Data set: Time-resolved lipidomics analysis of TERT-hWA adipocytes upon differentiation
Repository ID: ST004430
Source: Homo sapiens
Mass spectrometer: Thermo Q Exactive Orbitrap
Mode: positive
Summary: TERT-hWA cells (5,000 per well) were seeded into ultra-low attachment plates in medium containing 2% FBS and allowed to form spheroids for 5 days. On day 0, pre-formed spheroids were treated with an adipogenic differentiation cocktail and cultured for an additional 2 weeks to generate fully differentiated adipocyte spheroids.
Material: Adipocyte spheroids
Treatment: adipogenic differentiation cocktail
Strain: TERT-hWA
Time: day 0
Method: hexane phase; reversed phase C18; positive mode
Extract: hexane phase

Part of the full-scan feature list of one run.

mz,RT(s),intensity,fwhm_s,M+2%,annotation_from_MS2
670.6120,917,9.3e5,16,11,
648.6302,917,6.6e5,16,12,C42H81NO3 [M+H]+
906.2608,923,7.1e5,13,79,
572.5052,925,2.3e5,13,-,
783.5337,933,2.4e5,14,-,
644.5963,944,8.6e5,16,10,
622.6143,944,6.3e5,16,-,Cer 40:1;O2; C40H79NO3 [M+H]+
798.6256,953,5.3e5,13,-,
803.5803,953,4.0e5,13,-,
751.6247,958,2.7e6,16,16,
773.6064,958,1.5e6,16,15,
796.6825,958,8.6e5,16,18,
733.6137,958,4.2e5,16,-,
846.2939,961,5.2e5,16,72,
799.5074,963,4.4e5,13,21,
778.5780,963,3.8e5,16,-,
783.5335,963,3.7e5,13,-,
980.2800,976,4.5e5,13,84,
658.6120,982,2.2e5,16,-,
529.4628,987,5.8e5,16,-,
669.5442,987,4.4e5,16,-,
664.5888,987,2.5e5,19,-,
672.6276,1016,1.8e6,13,11,
650.6458,1016,1.3e6,16,11,Cer 42:1;O2; C42H83NO3 [M+H]+
836.6562,1027,5.3e5,13,18,
1054.2984,1030,4.6e5,13,92,
926.6671,1032,1.3e7,13,24,
931.6221,1032,8.1e6,13,24,
947.5959,1032,4.5e6,16,28,
954.6978,1032,3.8e6,13,25,
940.6824,1032,3.1e5,13,23,
1010.7608,1032,2.8e5,13,-,
1012.6952,1043,3.9e5,13,33,
1003.6597,1054,2.3e5,16,-,
982.7300,1059,3.1e5,21,-,
885.6741,1062,3.3e5,13,-,
880.7189,1062,2.7e5,13,-,
393.2993,1070,3.2e5,447,-,
1129.3187,1075,5.4e5,13,63,
1128.3178,1075,4.6e5,13,-,
982.7300,1107,7.5e5,19,30,
982.7299,1137,4.8e5,16,-,
987.6851,1137,2.6e5,16,-,
1072.7408,1150,2.0e6,16,33,
1077.6959,1150,1.0e6,16,32,
1093.6701,1150,5.6e5,16,42,
1100.7715,1150,4.7e5,16,29,
731.5983,1153,3.4e5,13,-,
959.7473,1153,2.1e5,13,-,
1128.8042,1158,2.5e5,16,-,
1149.7328,1158,2.2e5,16,47,
1130.8190,1163,9.9e5,16,37,
705.5837,1179,2.4e5,19,-,
255.0590,1182,3.1e5,436,-,
692.8358,1209,2.8e5,1165,-,
634.8771,1214,4.4e5,1040,-,
955.7735,1214,3.6e5,16,22,C61H104NaO6+
950.8183,1214,3.5e5,19,-,TG 58:7; C61H104O6 [M+NH4]+
702.8645,1214,3.3e5,914,-,
929.7579,1222,6.3e5,19,-,C59H102NaO6+
924.8024,1222,5.3e5,21,-,TG 56:6; C59H102O6 [M+NH4]+
905.7567,1233,5.5e5,16,22,
898.7871,1235,3.1e5,24,-,
900.8014,1238,9.1e5,22,23,
848.7700,1241,8.4e5,27,17,TG 50:2; C53H98O6 [M+NH4]+
899.8765,1241,5.2e5,16,18,
829.8642,1241,3.9e5,16,-,
856.8232,1241,3.1e5,16,-,
945.8815,1241,2.8e5,16,-,
829.7989,1243,7.7e7,16,16,
834.7536,1243,2.2e7,19,16,
828.7924,1243,4.7e6,16,-,
857.8292,1243,4.4e6,16,17,
850.7274,1243,4.0e6,19,20,
833.7475,1243,1.6e6,19,-,
874.7855,1243,1.4e6,19,23,
913.8919,1243,9.8e5,16,23,
902.7415,1243,6.5e5,16,-,
570.5473,1243,5.9e5,16,-,
843.8132,1243,5.7e5,16,-,
885.8605,1243,4.8e5,14,-,
871.8469,1243,3.4e5,16,-,
849.7212,1243,2.5e5,19,-,
822.7550,1246,3.4e5,27,-,
879.7413,1249,5.2e5,38,-,C55H100O6 [M+Na]+
853.7270,1252,4.6e5,35,-,
770.8518,1252,2.3e5,946,-,
730.5843,1252,2.3e5,19,-,
735.5398,1252,2.2e5,17,-,
862.7867,1268,2.9e5,27,21,
867.7425,1270,2.2e5,27,-,
351.0997,1273,2.5e5,102,-,
570.4373,1273,2.1e5,99,-,
429.2409,1279,5.2e5,104,-,
952.8340,1287,2.7e5,19,-,TG 58:6; C61H106O6 [M+NH4]+
957.7896,1287,2.2e5,19,-,
902.8183,1289,3.7e6,19,22,TG 54:3; C57H104O6 [M+NH4]+
907.7737,1289,2.8e6,19,20,C57H104NaO6+
923.7475,1289,6.5e5,19,27,
624.8483,1289,3.7e5,1184,-,
930.8487,1289,2.1e5,19,-,
931.7738,1292,2.8e5,21,-,
926.8182,1295,3.5e5,21,-,TG 56:5; C59H104O6 [M+NH4]+
876.8027,1300,3.3e6,19,19,TG 52:2; C55H102O6 [M+NH4]+
881.7579,1300,2.3e6,19,20,C55H102O6 [M+Na]+
897.7319,1300,5.9e5,19,25,
850.7870,1310,1.7e6,19,18,
855.7423,1310,1.2e6,19,17,
566.8896,1310,6.4e5,1144,-,
871.7162,1310,3.3e5,19,-,
928.8326,1318,2.1e5,45,-,
824.7712,1326,3.2e5,16,-,
829.7278,1326,2.1e5,19,-,
895.7733,1329,2.5e5,19,-,
890.8183,1332,2.9e5,24,24,TG 53:2; C56H104O6 [M+NH4]+
569.4341,1337,5.2e5,102,-,
864.8028,1342,3.1e5,27,-,TG 51:1; C54H102O6 [M+NH4]+
255.0590,1342,3.0e5,102,-,
869.7579,1342,2.5e5,16,-,
378.2492,1356,4.4e5,738,-,
388.3427,1356,3.6e5,794,-,
930.8490,1356,2.2e5,37,48,
546.8321,1356,2.1e5,1299,-,
369.3521,1358,9.0e7,16,4,C27H45+
675.6787,1358,1.8e7,16,12,
391.2848,1358,1.1e7,620,4,
680.6339,1358,2.6e6,21,11,
1026.9967,1358,1.7e6,16,33,
430.9145,1358,1.5e6,1131,-,
674.6724,1358,1.3e6,16,-,
371.3161,1358,8.7e5,752,-,C22H43O4+
419.3162,1358,7.9e5,59,-,C26H43O4+
386.3785,1358,6.6e5,16,-,
354.2856,1358,4.6e5,845,-,
251.0471,1358,4.4e5,826,-,
283.2635,1358,4.2e5,1281,-,C18H35O2+
703.7099,1358,3.2e5,21,-,
257.2267,1358,2.9e5,16,-,
447.3474,1358,2.8e5,620,-,
696.6075,1358,2.8e5,29,-,
838.7872,1358,2.4e5,16,-,
403.2332,1358,2.2e5,88,-,
287.2735,1358,2.2e5,16,-,
259.2423,1358,2.2e5,13,-,
904.8336,1361,3.4e6,16,20,TG 54:2; C57H106O6 [M+NH4]+
556.8608,1361,5.0e5,954,-,
361.2225,1361,4.3e5,687,-,Tributyl citrate; C18H32O7 [M+H]+
410.8568,1361,3.2e5,711,-,
478.8446,1361,2.7e5,999,-,
760.8231,1361,2.1e5,946,-,
562.3665,1361,2.1e5,83,-,
498.9021,1364,9.5e5,1125,-,
909.7890,1364,6.7e5,24,22,
878.8182,1372,2.3e6,19,21,TG 52:1; C55H104O6 [M+NH4]+
883.7735,1375,8.9e5,19,20,C55H104O6 [M+Na]+
852.8028,1388,4.3e5,19,19,
857.7581,1388,2.8e5,16,-,
569.4341,1425,5.5e5,250,-,
906.8530,1430,3.0e5,19,22,TG 54:1; C57H108O6 [M+NH4]+
911.8051,1430,2.4e5,21,-,
429.2409,1492,5.3e5,247,-,
399.2298,1614,3.0e5,901,-,
548.5047,1616,3.9e6,607,8,C35H66NO3+
331.0025,1616,8.9e5,853,-,
289.2740,1622,2.6e5,922,-,
291.2533,1627,2.3e5,1037,-,
331.2028,1632,2.4e5,687,-,
313.1437,1635,3.2e6,861,-,C19H20O4 [M+H]+
545.3401,1635,3.9e5,631,-,
329.0054,1637,2.7e6,901,-,
328.0818,1640,2.7e5,717,-,
259.1908,1643,5.3e5,898,-,
393.2898,1645,2.4e5,275,-,
306.3007,1648,2.6e5,1158,-,
492.4056,1651,5.5e5,733,-,C30H54NO4+
327.0784,1653,1.2e6,807,-,
478.3900,1656,3.2e5,733,-,
279.1595,1659,7.1e6,858,-,C16H23O4+
369.1255,1659,7.0e5,829,-,C21H22O4P+
394.3533,1659,5.3e5,1244,-,C21H48NO5+
308.2799,1659,3.7e5,1209,-,
273.1850,1659,3.6e5,765,-,
464.3743,1661,2.3e5,922,-,
327.0084,1666,2.8e6,901,-,
272.1860,1666,2.2e5,1000,-,
286.9586,1669,1.5e6,538,-,
287.2220,1672,4.4e5,631,-,
350.3269,1674,4.1e5,1300,-,C19H44NO4+
468.3904,1674,3.4e5,1196,-,
255.1595,1674,3.1e5,602,-,
330.0089,1674,2.9e5,762,-,
280.1628,1688,1.3e6,834,-,
313.1929,1688,5.8e5,784,-,
297.2425,1688,3.0e5,938,-,
267.1958,1701,3.1e5,978,-,
267.1724,1714,3.9e5,1177,-,
284.9615,1719,1.6e6,543,-,C6H12Cl3O4P [M+H]+
288.9556,1719,5.0e5,495,-,
304.2486,1730,7.5e5,594,-,
570.4587,1735,3.2e5,1104,-,C29H64NO9+
482.4060,1738,5.4e5,1175,-,C25H56NO7+
330.2196,1738,2.5e5,1249,-,
438.3796,1743,5.8e5,1252,-,C23H52NO6+
264.2537,1743,2.3e5,962,-,
271.1461,1759,4.4e5,776,-,
342.8691,1775,2.2e5,1306,-,
277.1287,1788,5.5e5,965,-,C12H21O7+
328.0119,1791,3.1e5,738,-,
251.0005,1791,2.3e5,714,-,
512.4167,1801,3.0e5,1220,-,C26H58NO8+
275.2585,1838,2.7e5,946,-,
556.4429,1849,2.2e5,1158,-,
271.1156,1849,2.1e5,583,-,
383.2046,1868,7.4e5,925,-,C18H32NaO7+
614.4847,1889,2.3e5,1158,-,
554.4634,1894,3.1e5,487,-,
441.2983,1897,3.3e5,599,-,C26H42NaO4+
269.1364,1899,2.2e5,596,-,
251.1857,1912,6.3e5,1182,-,C12H27O5+
413.2668,1926,4.3e6,599,-,
393.2982,1926,3.5e5,280,-,
335.1257,1931,1.2e6,711,-,
302.1448,1934,4.5e5,599,-,
284.9105,1936,3.3e5,1303,-,
553.4601,1939,7.5e5,594,-,
309.2041,1941,2.4e5,591,-,
526.4324,1944,4.5e5,1169,-,C27H60NO8+
414.2703,1947,1.2e6,596,-,
336.1290,1947,2.7e5,602,-,
301.1414,1949,2.4e6,599,-,
340.9292,1949,5.3e5,407,-,
272.9417,1949,3.7e5,439,-,
350.9875,1949,2.2e5,591,-,
379.9170,1952,3.1e5,222,-,
420.8855,1955,1.1e6,220,-,
352.8979,1955,9.1e5,275,-,
488.8732,1955,8.6e5,172,-,
556.8608,1955,7.2e5,124,-,
624.8482,1955,5.5e5,114,-,
692.8356,1955,4.7e5,50,-,
299.1106,1955,4.7e5,604,-,
255.0590,1955,4.2e5,588,-,
760.8228,1955,4.1e5,16,-,
408.9169,1955,3.9e5,288,-,
476.9045,1955,3.8e5,204,-,
326.3786,1955,3.6e5,631,-,
447.9047,1955,3.6e5,201,-,
422.8823,1955,3.2e5,161,-,
544.8921,1955,3.2e5,161,-,
828.8104,1955,3.1e5,16,-,
515.8925,1955,2.8e5,153,-,
354.8948,1955,2.7e5,249,-,
490.8700,1955,2.5e5,190,-,
583.8798,1955,2.5e5,61,-,
558.8577,1955,2.5e5,90,-,
348.9905,1955,2.4e5,594,-,
612.8794,1955,2.2e5,119,-,
430.9142,1957,1.7e7,11,3,
362.9265,1957,1.7e7,11,2,
498.9018,1957,1.2e7,11,3,
566.8893,1957,9.2e6,11,3,
294.9392,1957,8.1e6,11,-,
634.8766,1957,7.4e6,11,3,
702.8640,1957,6.1e6,11,4,
770.8514,1957,5.2e6,11,3,
838.8389,1957,3.9e6,13,4,
906.8264,1957,3.1e6,11,-,
974.8141,1957,2.0e6,11,-,
736.8578,1957,1.6e6,11,-,
1042.8018,1957,1.4e6,11,-,
804.8450,1957,1.4e6,8,-,
668.8704,1957,1.3e6,8,-,
872.8326,1957,1.2e6,8,-,
273.1676,1957,8.4e5,71,-,
940.8204,1957,8.0e5,11,-,
1008.8080,1957,6.7e5,8,-,
1178.7773,1957,6.4e5,11,-,
600.8831,1957,5.6e5,8,-,
703.3654,1957,4.0e5,8,-,
1076.7953,1957,4.0e5,11,-,
737.3595,1957,3.8e5,8,-,
771.3530,1957,3.6e5,8,-,
839.3406,1957,3.4e5,8,-,
805.3469,1957,3.1e5,11,-,
669.3719,1957,3.1e5,8,-,
941.3219,1957,2.9e5,8,-,
799.8310,1957,2.9e5,11,-,
873.3340,1957,2.8e5,11,-,
765.8378,1957,2.6e5,11,-,
697.8503,1957,2.5e5,13,-,
907.3284,1957,2.5e5,11,-,
896.7970,1957,2.5e5,13,-,
867.8183,1957,2.4e5,8,-,
901.8128,1957,2.4e5,8,-,
833.8248,1957,2.3e5,8,-,
1110.7895,1960,9.8e5,11,-,
378.9006,1960,8.9e5,11,-,
446.8882,1960,8.9e5,11,-,
300.8956,1960,8.9e5,11,-,
368.8830,1960,7.0e5,8,-,
436.8709,1960,6.5e5,11,-,
514.8760,1960,5.8e5,11,-,
310.9130,1960,4.8e5,11,-,
504.8587,1960,4.7e5,11,-,
572.8463,1960,4.3e5,11,-,
582.8634,1960,4.0e5,14,-,
324.2172,1960,4.0e5,19,-,
650.8509,1960,3.4e5,14,-,
351.0997,1960,3.0e5,27,-,
708.8208,1960,3.0e5,11,-,
640.8343,1960,2.9e5,24,-,
812.8323,1960,2.6e5,11,-,
718.8384,1960,2.5e5,14,-,
846.8264,1960,2.4e5,11,-,
744.8451,1960,2.2e5,14,-,
710.8510,1960,2.2e5,8,-,
778.8391,1960,2.2e5,11,-,
776.8077,1960,2.2e5,19,-,
854.8132,1960,2.1e5,14,-,
